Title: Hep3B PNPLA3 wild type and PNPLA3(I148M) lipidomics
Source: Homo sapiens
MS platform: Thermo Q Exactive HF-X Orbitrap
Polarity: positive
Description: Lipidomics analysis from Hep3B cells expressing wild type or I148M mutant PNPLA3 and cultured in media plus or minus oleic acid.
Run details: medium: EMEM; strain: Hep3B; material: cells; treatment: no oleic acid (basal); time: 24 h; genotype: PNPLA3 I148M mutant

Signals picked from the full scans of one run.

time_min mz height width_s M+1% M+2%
19.79 1751.5021 2.1e6 6 79 -
19.79 807.7264 1.5e6 5 - -
19.79 565.5661 9.6e5 12 - -
19.79 1731.4444 8.9e5 5 - -
19.79 1435.0321 7.2e5 8 - -
19.79 1647.4420 6.7e5 4 129 -
19.80 1675.4709 4.5e6 8 113 55
19.80 1725.4908 3.8e6 5 99 64
19.80 1699.4779 3.7e6 5 111 109
19.80 917.6993 2.9e6 6 73 -
19.80 853.9999 1.9e6 5 - -
19.80 839.5986 1.6e6 6 - -
19.80 1471.0361 1.3e6 20 - -
19.80 623.5035 1.2e6 5 - -
19.80 888.9737 1.2e6 4 - -
19.80 869.6867 1.1e6 9 - -
19.80 855.0153 8.8e5 5 - -
19.80 713.6547 8.7e5 21 - -
19.80 669.6250 8.0e5 12 - -
19.80 211.6849 7.2e5 10 - -
19.80 1462.0545 5.9e5 6 - -
19.80 739.5727 5.9e5 8 - -
19.82 1250.1357 2.7e6 5 78 36
19.82 597.4872 2.4e6 5 - -
19.82 952.7961 2.3e6 4 - -
19.82 1267.1616 2.0e6 6 104 42
19.82 1680.4280 1.5e6 9 118 -
19.82 1705.4334 1.4e6 4 72 60
19.82 1230.1655 8.5e5 4 - -
19.82 828.7053 8.2e5 5 - -
19.82 275.2772 5.7e5 8 - -
19.83 573.4874 4.7e6 17 45 -
19.83 891.6835 4.1e6 4 52 -
19.83 926.7776 3.0e6 4 41 -
19.83 1732.4577 1.1e6 5 - -
19.83 725.6073 6.4e5 9 - -
19.84 760.5825 1.8e6 28 - -
19.84 759.6719 1.3e6 14 61 -
19.84 1027.9115 1.1e6 9 - -
19.84 1005.8551 9.5e5 6 - -
19.84 571.4601 8.8e5 9 - -
19.84 746.5626 8.5e5 12 - -
19.84 659.5131 7.2e5 10 - -
19.84 891.7307 6.1e5 5 - -
19.84 313.1430 5.9e5 7 - -
19.86 867.6833 4.6e6 12 64 -
19.86 725.6870 1.8e6 57 - -
19.86 1003.7722 1.3e6 4 72 -
19.86 1612.4470 1.1e6 13 - -
19.88 787.6783 1.9e6 5 - -
19.88 730.6596 1.0e6 11 - -
19.88 313.2734 7.5e5 9 - -
19.88 734.5693 5.4e5 5 - -
19.89 893.6984 3.9e6 8 56 29
19.89 1703.4968 1.7e6 12 - -
19.89 914.8159 1.2e6 8 - -
19.89 761.5873 1.0e6 5 - -
19.89 1461.0495 8.3e5 8 - -
19.89 920.7180 8.2e5 4 - -
19.89 955.8136 7.9e5 4 - -
19.91 937.8022 6.1e6 9 - -
19.91 928.7942 3.1e6 8 - -
19.91 599.5028 2.1e6 8 - -
19.91 889.7263 2.1e6 4 66 -
19.91 1406.0096 1.3e6 4 98 -
19.91 986.8182 6.6e5 5 - -
19.91 391.2836 6.5e5 8 - -
19.91 408.3675 6.0e5 8 - -
19.92 915.7403 1.4e6 8 72 -
19.92 704.6300 1.4e6 24 - -
19.92 1398.0258 1.4e6 12 - -
19.92 1729.5128 9.0e5 5 - -
19.92 680.4792 8.7e5 9 - -
19.92 204.0977 8.2e5 13 - -
19.94 953.7559 4.2e6 6 80 -
19.94 969.7306 2.1e6 4 - -
19.94 865.2821 8.6e5 4 - -
19.94 880.3534 6.9e5 9 - -
19.95 589.5184 4.7e6 5 32 -
19.95 1664.4786 3.2e6 9 67 -
19.95 890.7776 3.2e6 10 57 23
19.95 1449.0513 2.6e6 14 82 47
19.95 1765.5210 2.1e6 6 112 -
19.95 1691.4974 1.8e6 6 - -
19.95 931.0302 1.6e6 5 - -
19.95 394.3522 8.3e5 11 - -
19.96 943.7148 5.6e6 6 87 -
19.96 1739.5059 4.9e6 4 111 73
19.96 1651.4748 3.5e6 6 100 67
19.96 985.8797 3.2e6 114 - -
19.96 1778.5253 3.1e6 7 51 -
19.96 718.6457 2.7e6 32 - -
19.96 855.6834 2.7e6 11 67 -
19.96 815.7818 2.3e6 4 65 -
19.96 1745.4678 1.3e6 6 - -
19.96 1397.0220 1.3e6 14 - -
19.96 717.6127 1.2e6 12 - -
19.96 1004.8271 1.1e6 4 - -
19.96 874.7273 1.0e6 10 - -
19.96 230.6919 9.5e5 4 - -
